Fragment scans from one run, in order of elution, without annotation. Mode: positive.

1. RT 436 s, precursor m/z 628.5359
• 102.070   52
• 109.101   54
• 117.091   80
• 124.081   61
• 133.086   298
• 153.065   52
• 166.089   80
• 177.113   231
• 193.214   59
• 221.136   220
• 244.120   57
• 265.166   71
• 283.262   413
• 285.278   156
• 311.295   97
• 328.243   54
• 329.302   165
• 330.316   120
• 353.219   66
• 371.223   68
• 415.253   156
• 432.296   59
• 437.340   59
• 503.312   54
• 523.417   54
• 541.342   54
• 563.155   54
• 611.473   999
• 612.421   66
• 612.475   456
• 613.481   99
• 614.489   54
• 619.908   90
• 620.420   76
• 623.417   57
• 626.016   54

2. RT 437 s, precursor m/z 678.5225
• 99.050   214
• 116.042   204
• 143.889   214
• 197.110   224
• 198.906   214
• 221.080   204
• 223.017   214
• 238.162   214
• 267.176   224
• 283.260   571
• 284.279   255
• 288.164   204
• 297.194   214
• 305.251   255
• 307.931   204
• 310.310   642
• 311.296   714
• 313.163   224
• 314.275   214
• 318.192   235
• 337.108   337
• 338.110   194
• 343.185   265
• 363.917   194
• 365.136   999
• 366.259   224
• 397.220   194
• 441.288   194
• 639.393   204
• 658.510   204
• 659.645   224
• 669.053   306
• 674.520   469
• 675.537   398
• 676.751   265
• 676.956   642

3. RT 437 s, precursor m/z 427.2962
• 101.022   76
• 124.991   111
• 133.086   231
• 141.162   76
• 148.093   100
• 149.029   88
• 151.097   660
• 152.103   92
• 155.061   84
• 169.026   96
• 171.126   107
• 190.117   76
• 197.233   143
• 237.160   88
• 241.253   72
• 251.049   92
• 255.231   76
• 267.109   84
• 286.280   52
• 298.076   80
• 347.315   999
• 348.320   211
• 349.326   68
• 370.950   84
• 384.193   56
• 411.167   96
• 425.203   60

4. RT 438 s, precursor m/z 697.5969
• 133.087   61
• 166.087   41
• 177.092   151
• 230.149   43
• 282.278   40
• 284.182   40
• 306.179   40
• 310.311   999
• 311.312   344
• 313.349   46
• 335.125   76
• 337.104   182
• 338.107   56
• 347.007   43
• 377.194   116
• 452.979   41
• 577.305   83
• 680.530   501
• 681.538   246
• 682.534   102
• 683.544   43

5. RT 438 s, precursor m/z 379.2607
• 176.061   53
• 177.071   87
• 203.074   224
• 204.080   257
• 205.084   62
• 232.075   386
• 233.081   81
• 250.087   999
• 251.090   261

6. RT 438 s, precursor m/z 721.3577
• 105.033   818
• 106.036   224
• 107.081   233
• 116.074   198
• 117.090   215
• 133.085   353
• 177.092   999
• 177.118   241
• 178.094   689
• 179.098   413
• 232.074   284
• 250.085   302
• 310.316   293
• 337.207   215
• 346.863   276
• 349.188   215
• 365.134   267
• 377.191   482
• 378.198   258
• 381.223   207
• 384.193   207
• 391.294   258
• 416.249   327
• 434.311   224
• 450.186   267
• 483.275   198
• 527.221   207
• 566.917   241
• 680.513   241
• 696.859   207
• 718.385   207
• 718.481   344
• 718.538   233
• 719.350   302
• 719.459   310
• 719.607   207

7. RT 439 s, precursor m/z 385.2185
• 102.054   258
• 109.099   224
• 120.066   763
• 130.087   213
• 141.167   281
• 148.098   224
• 157.986   224
• 191.182   281
• 210.099   292
• 247.242   213
• 260.999   213
• 262.015   258
• 272.068   999
• 273.072   325
• 273.190   258
• 279.010   224
• 280.057   236
• 290.080   292
• 299.188   236
• 325.210   213
• 368.314   180
• 383.276   875

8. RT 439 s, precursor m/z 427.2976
• 103.055   58
• 107.046   64
• 111.041   73
• 111.120   61
• 113.131   61
• 133.082   58
• 141.160   61
• 151.096   391
• 152.097   70
• 166.086   61
• 169.098   64
• 189.074   98
• 208.032   58
• 252.091   67
• 252.153   58
• 260.258   67
• 272.065   119
• 273.063   73
• 285.289   61
• 295.243   58
• 314.148   58
• 315.280   58
• 328.087   52
• 347.314   434
• 348.320   208
• 384.194   999
• 385.197   254
• 387.197   58
• 403.208   55
• 411.176   46
• 411.364   43
• 412.175   49
• 425.284   46
• 425.325   58
• 425.399   58
• 427.302   755

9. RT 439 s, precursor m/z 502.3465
• 99.030   68
• 112.089   211
• 117.960   86
• 141.049   93
• 141.113   999
• 142.117   93
• 161.098   68
• 162.970   79
• 167.034   72
• 223.142   68
• 287.186   72
• 301.176   90
• 307.266   64
• 313.267   93
• 337.206   47
• 370.180   72
• 436.182   79
• 456.191   64
• 459.181   64
• 483.332   68
• 499.359   82
• 500.382   75

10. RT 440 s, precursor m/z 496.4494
• 133.086   217
• 177.111   110
• 221.137   60
• 283.175   305
• 284.180   47
• 285.279   134
• 329.304   57
• 413.322   204
• 414.328   106
• 479.394   999
• 480.398   302
• 481.401   42

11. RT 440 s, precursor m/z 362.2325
• 105.034   825
• 105.073   92
• 106.037   92
• 107.069   106
• 133.089   92
• 147.103   97
• 163.074   999
• 164.079   203
• 165.066   97
• 169.059   106
• 176.062   463
• 177.064   502
• 198.130   150
• 202.066   150
• 203.073   275
• 204.077   376
• 205.085   232
• 206.099   193
• 222.089   92
• 232.075   835
• 243.108   130
• 248.971   106
• 250.087   951
• 251.092   154
• 252.086   92
• 304.116   101
• 319.194   97
• 321.242   97
• 327.246   106
• 337.206   92
• 360.366   97

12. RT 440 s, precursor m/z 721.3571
• 105.031   457
• 106.032   277
• 111.045   253
• 121.110   277
• 177.092   927
• 179.099   253
• 227.130   469
• 229.139   241
• 250.085   493
• 265.253   301
• 282.211   313
• 301.221   241
• 311.297   385
• 327.204   349
• 338.219   349
• 340.288   253
• 352.174   301
• 357.255   265
• 360.887   301
• 363.287   241
• 365.133   999
• 367.187   421
• 378.201   361
• 380.291   265
• 383.191   241
• 383.748   301
• 501.410   361
• 515.273   265
• 578.317   277
• 586.848   241
• 611.324   241
• 625.374   241
• 633.394   361
• 651.419   265
• 719.448   241
• 719.465   421

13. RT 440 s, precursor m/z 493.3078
• 133.085   140
• 177.111   83
• 221.138   58
• 283.175   238
• 285.279   130
• 329.304   54
• 413.323   723
• 414.326   169
• 479.394   999
• 480.399   146

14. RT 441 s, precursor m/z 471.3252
• 124.994   70
• 133.087   177
• 147.115   51
• 151.099   47
• 175.016   47
• 177.113   158
• 192.971   49
• 195.123   424
• 203.174   51
• 213.217   44
• 226.098   51
• 241.249   79
• 285.272   54
• 299.257   63
• 303.224   42
• 337.178   49
• 337.328   58
• 348.331   61
• 369.259   49
• 385.316   56
• 391.181   42
• 391.342   999
• 392.347   333
• 393.354   56
• 394.354   42
• 409.191   65
• 417.327   47
• 439.285   47
• 469.312   121
• 469.808   58
• 471.327   54

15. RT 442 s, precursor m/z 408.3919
• 97.101   72
• 97.966   68
• 113.129   72
• 121.097   72
• 127.148   72
• 133.086   263
• 134.089   82
• 141.165   127
• 145.101   72
• 149.135   82
• 151.094   123
• 159.003   82
• 175.118   68
• 177.114   195
• 183.078   65
• 195.123   397
• 197.219   68
• 210.074   58
• 227.232   79
• 236.982   75
• 239.000   75
• 239.154   79
• 251.046   55
• 263.043   65
• 265.257   72
• 271.058   65
• 339.266   65
• 347.319   116
• 365.153   72
• 367.195   79
• 375.802   65
• 391.342   999
• 392.347   270
• 393.346   65
• 393.381   75

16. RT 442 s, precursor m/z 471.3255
• 97.063   79
• 133.085   67
• 149.021   90
• 155.108   71
• 163.031   86
• 177.112   168
• 195.123   247
• 196.123   105
• 197.124   71
• 197.226   97
• 241.249   75
• 267.203   82
• 283.194   153
• 285.218   75
• 285.277   127
• 295.271   101
• 297.204   71
• 303.220   60
• 310.305   79
• 313.279   109
• 314.282   75
• 347.326   60
• 376.164   79
• 391.180   135
• 391.338   999
• 392.343   449
• 397.291   90
• 409.193   120
• 427.213   56
• 457.335   79
• 468.361   52
• 469.322   71
• 469.752   86

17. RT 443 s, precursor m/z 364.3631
• 99.046   60
• 133.086   358
• 141.165   65
• 151.096   999
• 152.100   212
• 163.073   52
• 178.090   57
• 197.225   57
• 203.078   52
• 228.153   62
• 241.254   52
• 250.086   60
• 286.284   60
• 311.230   52
• 347.316   869
• 348.316   179
• 349.315   49
• 350.296   54

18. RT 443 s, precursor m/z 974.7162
• 111.036   79
• 130.054   82
• 133.082   72
• 283.180   69
• 283.265   999
• 284.268   179
• 289.208   69
• 290.301   65
• 375.043   69
• 395.320   72
• 409.365   72
• 413.325   100
• 437.345   65
• 443.232   72
• 447.249   82
• 481.315   79
• 488.312   65
• 515.264   312
• 516.269   62
• 517.255   58
• 518.259   62
• 580.407   69
• 671.380   72
• 720.503   65
• 761.421   72
• 769.292   69
• 786.989   69
• 787.033   72
• 788.474   79
• 788.978   89
• 809.009   65
• 893.594   65
• 953.240   65
• 957.632   100
• 971.781   100
• 973.089   65

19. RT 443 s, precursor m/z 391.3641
• 89.062   75
• 107.068   100
• 113.133   75
• 114.965   68
• 125.131   68
• 133.004   78
• 133.086   935
• 133.134   82
• 134.089   71
• 135.080   68
• 137.133   86
• 141.165   68
• 142.170   93
• 149.020   136
• 149.060   96
• 151.096   318
• 155.188   71
• 156.110   78
• 167.036   171
• 175.110   78
• 176.042   82
• 177.112   410
• 178.114   78
• 182.038   75
• 195.123   999
• 196.126   346
• 197.127   68
• 197.166   71
• 197.224   75
• 236.153   100
• 251.045   207
• 259.246   93
• 285.279   86
• 295.260   581
• 297.170   71
• 388.382   128

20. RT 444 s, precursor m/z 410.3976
• 133.085   169
• 177.113   101
• 195.122   425
• 197.128   42
• 197.226   44
• 285.278   46
• 391.342   999
• 392.344   266
• 393.352   86

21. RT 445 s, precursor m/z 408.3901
• 97.097   67
• 111.045   63
• 133.086   207
• 141.162   80
• 143.082   70
• 177.112   63
• 195.121   428
• 196.124   134
• 233.038   67
• 251.048   348
• 252.053   157
• 285.279   87
• 325.181   63
• 330.306   63
• 336.186   80
• 367.195   70
• 389.750   94
• 391.255   63
• 391.345   999
• 392.340   174
• 393.344   43
• 396.752   80

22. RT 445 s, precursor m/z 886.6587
• 92.060   116
• 99.042   106
• 147.122   102
• 175.094   111
• 177.110   88
• 227.132   88
• 229.151   116
• 248.206   88
• 267.154   116
• 283.262   999
• 284.266   227
• 285.273   102
• 291.189   129
• 311.300   93
• 316.238   97
• 353.328   97
• 369.305   97
• 395.814   88
• 420.779   106
• 444.254   93
• 467.260   88
• 505.340   88
• 515.266   93
• 532.280   97
• 561.355   102
• 647.487   93
• 732.391   116
• 807.043   83
• 818.970   97
• 845.392   88
• 869.589   190
• 870.596   69
• 882.628   93
• 883.575   79
• 884.516   74
• 884.571   106

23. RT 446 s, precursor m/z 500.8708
• 105.034   64
• 109.099   67
• 121.097   67
• 177.091   107
• 207.109   64
• 229.118   67
• 230.149   67
• 231.136   98
• 244.080   58
• 245.142   128
• 254.142   58
• 272.119   61
• 283.263   999
• 284.261   104
• 285.271   107
• 300.214   61
• 310.168   58
• 313.278   61
• 327.145   61
• 457.340   101
• 458.330   168
• 481.371   110
• 489.743   82
• 489.846   269
• 490.357   101
• 490.852   70
• 492.328   315
• 492.840   79
• 493.318   64
• 497.439   70
• 498.178   67
• 498.364   247
• 498.868   189
• 499.271   61
• 499.330   70

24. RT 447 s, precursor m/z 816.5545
• 111.043   195
• 115.074   999
• 119.088   211
• 168.117   164
• 171.087   203
• 199.173   187
• 203.146   156
• 211.134   273
• 229.139   195
• 311.292   187
• 317.204   180
• 325.201   258
• 343.217   156
• 365.133   172
• 383.359   156
• 457.279   172
• 466.238   172
• 481.249   164
• 483.284   156
• 490.318   343
• 570.269   172
• 571.346   156
• 572.348   172
• 613.243   164
• 670.370   156
• 691.804   172
• 740.089   180
• 763.809   164
• 768.490   180
• 796.504   164
• 799.483   913
• 800.484   414
• 804.001   180
• 807.958   187
• 813.064   180
• 813.502   172

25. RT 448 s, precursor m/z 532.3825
• 111.118   45
• 123.116   45
• 125.096   45
• 133.085   218
• 135.117   53
• 141.112   212
• 177.111   78
• 217.113   45
• 221.140   59
• 231.139   45
• 239.149   142
• 252.131   66
• 257.127   47
• 263.127   47
• 263.156   45
• 285.283   55
• 309.279   348
• 310.276   59
• 319.182   47
• 347.204   45
• 352.324   51
• 371.138   47
• 413.801   51
• 435.368   999
• 436.370   363
• 437.369   125
• 452.394   545
• 453.396   148
• 457.357   62
• 476.160   47
• 476.312   57
• 513.348   53
• 515.320   49
• 525.825   55
• 529.366   64
• 530.351   68

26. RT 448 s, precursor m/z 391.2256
• 95.047   62
• 115.074   56
• 121.029   101
• 149.024   107
• 152.063   146
• 195.127   56
• 203.146   56
• 212.141   53
• 215.038   76
• 251.048   999
• 252.053   180
• 253.054   101
• 295.268   76
• 345.901   56
• 389.134   56
• 389.383   59

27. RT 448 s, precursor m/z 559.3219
• 101.016   488
• 136.025   511
• 139.112   511
• 162.124   534
• 166.095   604
• 168.102   488
• 169.196   511
• 175.097   790
• 177.113   604
• 178.871   464
• 179.185   534
• 188.099   581
• 210.113   488
• 214.121   581
• 221.136   650
• 232.130   604
• 254.144   534
• 279.821   673
• 311.295   650
• 328.275   464
• 344.261   511
• 347.239   488
• 355.252   511
• 362.729   464
• 366.263   581
• 378.219   534
• 387.312   511
• 407.368   511
• 435.364   790
• 439.335   581
• 463.249   697
• 476.937   604
• 480.434   999
• 488.314   534
• 550.037   557
• 550.689   557

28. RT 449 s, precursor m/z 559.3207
• 95.085   384
• 117.069   384
• 133.085   999
• 134.105   354
• 142.939   369
• 145.955   354
• 177.111   553
• 188.102   354
• 221.136   400
• 222.172   400
• 232.133   553
• 235.790   384
• 239.086   430
• 265.163   646
• 282.208   400
• 283.174   354
• 303.239   384
• 309.280   830
• 309.846   384
• 311.291   599
• 320.188   446
• 335.290   369
• 339.284   354
• 344.752   630
• 391.277   477
• 399.263   446
• 439.331   492
• 476.924   369
• 479.341   477
• 480.425   830
• 494.241   354
• 510.030   400
• 538.796   446
• 539.447   477
• 551.030   384
• 557.025   630

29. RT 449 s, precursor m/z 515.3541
• 99.056   78
• 105.030   74
• 105.071   86
• 125.129   74
• 127.145   157
• 133.087   149
• 141.115   86
• 177.091   184
• 197.225   74
• 207.147   74
• 221.140   133
• 226.083   82
• 239.147   552
• 240.148   86
• 241.258   106
• 243.087   90
• 243.149   82
• 245.128   74
• 257.071   94
• 266.251   114
• 315.277   82
• 329.314   86
• 333.211   74
• 371.229   74
• 392.731   82
• 409.344   82
• 433.284   74
• 435.368   999
• 436.372   368
• 437.379   153
• 439.327   74
• 442.349   98
• 493.146   74
• 511.872   78
• 513.354   172
• 515.360   184

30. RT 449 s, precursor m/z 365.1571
• 165.107   916
• 187.157   791
• 227.184   874
• 325.204   666
• 347.263   958
• 347.321   999

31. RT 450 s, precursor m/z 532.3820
• 133.087   45
• 141.112   119
• 155.100   45
• 177.113   107
• 221.138   53
• 239.148   76
• 309.280   157
• 374.250   42
• 435.369   999
• 436.372   400
• 437.370   63
• 452.394   494
• 453.400   124
• 457.348   41

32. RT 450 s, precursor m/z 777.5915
• 102.064   350
• 113.057   311
• 115.072   298
• 117.091   493
• 133.087   999
• 159.105   272
• 166.092   324
• 177.112   571
• 189.107   260
• 190.120   311
• 199.091   272
• 210.113   260
• 287.156   272
• 289.160   260
• 315.125   285
• 315.188   285
• 322.241   311
• 337.159   272
• 365.076   311
• 365.128   389
• 377.210   519
• 381.202   272
• 385.792   311
• 432.242   272
• 625.827   298
• 677.488   311
• 718.458   285
• 738.862   272
• 748.687   272
• 756.787   272
• 769.033   454
• 774.577   402
• 774.815   311
• 775.499   324
• 775.550   324

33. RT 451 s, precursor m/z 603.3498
• 107.005   355
• 121.101   259
• 131.081   202
• 140.071   202
• 142.940   355
• 151.035   211
• 185.076   230
• 195.061   711
• 212.132   221
• 213.074   221
• 221.080   202
• 255.145   221
• 262.157   202
• 265.103   307
• 279.246   250
• 313.286   317
• 357.180   240
• 365.137   298
• 367.283   211
• 381.326   202
• 411.306   221
• 427.822   230
• 428.242   211
• 430.293   202
• 431.217   202
• 435.329   250
• 441.318   269
• 444.224   202
• 455.333   326
• 483.364   999
• 506.851   211
• 523.371   298
• 524.446   442
• 570.427   240
• 591.427   259
• 598.649   240

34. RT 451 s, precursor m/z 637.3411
• 102.068   155
• 105.073   169
• 115.053   148
• 126.094   134
• 133.094   134
• 141.070   190
• 147.118   317
• 151.018   162
• 170.108   162
• 175.017   155
• 186.109   169
• 195.022   155
• 205.066   141
• 222.973   134
• 227.042   500
• 239.046   155
• 239.129   141
• 249.156   148
• 260.987   260
• 261.099   176
• 337.025   999
• 337.098   141
• 338.022   218
• 352.311   141
• 364.230   183
• 393.089   162
• 407.319   176
• 415.307   141
• 417.348   155
• 501.378   296
• 533.388   141
• 581.245   429
• 582.230   288
• 584.260   148
• 590.413   169
• 623.292   141

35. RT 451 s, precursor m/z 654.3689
• 134.102   66
• 141.070   72
• 147.117   187
• 160.090   66
• 161.132   94
• 169.080   61
• 178.119   63
• 211.233   63
• 227.044   127
• 227.136   88
• 231.079   61
• 239.045   83
• 260.998   77
• 263.201   66
• 311.299   121
• 312.290   63
• 313.127   69
• 337.024   512
• 338.024   135
• 359.231   66
• 393.088   165
• 421.835   63
• 423.311   63
• 487.212   72
• 505.411   66
• 527.316   66
• 581.240   105
• 582.248   63
• 634.931   66
• 637.305   999
• 637.376   66
• 638.308   556
• 639.314   234
• 640.321   83
• 646.754   74
• 652.208   63

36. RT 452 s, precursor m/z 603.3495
• 112.082   179
• 133.087   179
• 142.938   321
• 149.015   164
• 195.060   194
• 203.089   186
• 232.128   209
• 235.067   179
• 237.068   186
• 265.154   179
• 279.200   194
• 280.257   186
• 287.213   172
• 299.271   172
• 311.121   164
• 313.272   366
• 318.284   179
• 331.136   201
• 331.282   201
• 346.237   201
• 407.095   224
• 413.393   179
• 414.327   164
• 435.297   224
• 441.320   515
• 442.322   239
• 442.378   194
• 460.337   172
• 483.366   999
• 484.372   254
• 501.329   201
• 523.420   276
• 524.451   544
• 546.298   186
• 549.864   179
• 601.393   179

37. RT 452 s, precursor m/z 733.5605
• 102.066   389
• 111.076   350
• 117.092   428
• 124.079   870
• 133.085   778
• 155.098   545
• 158.099   324
• 161.114   324
• 166.092   363
• 177.113   506
• 187.143   311
• 261.218   324
• 311.297   311
• 313.315   519
• 316.658   311
• 333.189   415
• 351.261   337
• 377.213   532
• 619.392   324
• 634.453   350
• 725.014   467
• 725.495   843
• 725.529   687
• 730.567   999
• 730.789   376
• 731.573   558

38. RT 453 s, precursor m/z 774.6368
• 113.059   223
• 117.094   184
• 118.962   252
• 141.110   204
• 177.111   204
• 181.125   184
• 221.136   194
• 239.083   204
• 245.121   194
• 256.105   214
• 277.144   194
• 284.265   194
• 293.207   194
• 298.168   214
• 343.319   175
• 365.135   146
• 378.319   194
• 487.315   165
• 503.321   204
• 541.351   184
• 547.352   155
• 669.557   184
• 677.478   340
• 678.482   175
• 679.493   136
• 729.778   204
• 739.472   223
• 743.493   165
• 744.449   233
• 757.564   999
• 758.559   243
• 759.566   281
• 760.604   281
• 771.472   136
• 772.493   272

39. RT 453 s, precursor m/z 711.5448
• 102.066   72
• 113.135   62
• 122.064   74
• 124.081   122
• 131.069   84
• 133.085   507
• 166.088   81
• 177.112   268
• 283.263   999
• 284.265   174
• 289.164   79
• 311.295   67
• 337.099   108
• 365.136   117
• 387.739   62
• 582.373   60
• 628.490   64
• 661.745   62
• 675.453   69
• 702.983   81
• 703.499   91
• 705.456   108
• 705.973   103
• 709.442   76

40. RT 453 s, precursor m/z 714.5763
• 133.086   134
• 155.101   72
• 175.095   89
• 177.092   77
• 177.111   262
• 199.117   92
• 210.115   106
• 212.138   79
• 221.140   146
• 283.263   999
• 284.267   156
• 285.269   77
• 311.295   89
• 313.308   72
• 314.313   104
• 317.703   72
• 333.195   92
• 413.304   69
• 590.869   96
• 619.494   87
• 694.985   82
• 697.505   114
• 698.513   139
• 702.991   223
• 703.492   284
• 703.996   143
• 704.497   94
• 705.464   136
• 705.977   79
• 711.503   918
• 712.005   648
• 712.502   287
• 713.010   200

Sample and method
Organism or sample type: Homo sapiens
Instrument: maXis
Material: skin swab
Project: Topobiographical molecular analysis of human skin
